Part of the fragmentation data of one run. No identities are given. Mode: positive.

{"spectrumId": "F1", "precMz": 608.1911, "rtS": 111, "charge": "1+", "mz": [52.041, 82.927, 134.033, 266.075, 276.126, 334.744, 334.782, 365.105, 423.372], "intensity": [34, 29, 74, 420, 40, 103, 72, 1000, 46]}

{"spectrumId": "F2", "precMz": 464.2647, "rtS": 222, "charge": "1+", "mz": [319.168, 329.154, 347.164, 365.175, 419.206], "intensity": [74, 119, 190, 229, 1000]}

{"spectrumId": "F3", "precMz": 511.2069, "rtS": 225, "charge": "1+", "mz": [215.059, 227.059, 233.070, 275.080, 293.091, 311.102, 335.101, 359.100, 389.111, 511.206], "intensity": [224, 55, 102, 114, 1000, 165, 223, 88, 54, 402]}

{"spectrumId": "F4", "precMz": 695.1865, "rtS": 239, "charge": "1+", "mz": [158.997, 265.037, 307.049, 334.749, 334.787, 367.070, 385.081, 533.135, 541.752, 695.188], "intensity": [94, 105, 130, 151, 117, 1000, 583, 297, 89, 95]}

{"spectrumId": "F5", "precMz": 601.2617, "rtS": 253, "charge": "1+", "mz": [119.001, 159.020, 191.855, 243.049, 249.112, 250.115, 342.747, 423.237, 598.036, 601.264], "intensity": [25, 24, 25, 27, 355, 273, 26, 28, 29, 1000]}

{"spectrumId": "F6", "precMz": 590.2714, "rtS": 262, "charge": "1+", "mz": [89.033, 100.080, 218.868, 259.148, 334.756, 334.790, 410.205, 428.218, 526.772, 590.271], "intensity": [52, 52, 57, 55, 106, 132, 68, 803, 61, 1000]}

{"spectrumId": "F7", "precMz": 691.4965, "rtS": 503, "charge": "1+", "mz": [131.107, 177.088, 193.120, 207.099, 223.130, 239.162, 253.141, 265.177, 269.172, 295.188], "intensity": [43, 1000, 664, 300, 892, 43, 231, 51, 109, 185]}

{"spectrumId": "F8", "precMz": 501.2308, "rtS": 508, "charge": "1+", "mz": [200.984, 239.000, 257.010, 319.193, 337.205, 427.192, 455.186, 473.197, 483.216, 501.229], "intensity": [400, 369, 417, 423, 507, 208, 260, 915, 311, 1000]}

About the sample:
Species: Gaultheria procumbens
MS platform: Orbitrap Fusion
Run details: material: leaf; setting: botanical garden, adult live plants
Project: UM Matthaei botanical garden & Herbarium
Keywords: Plant peptides
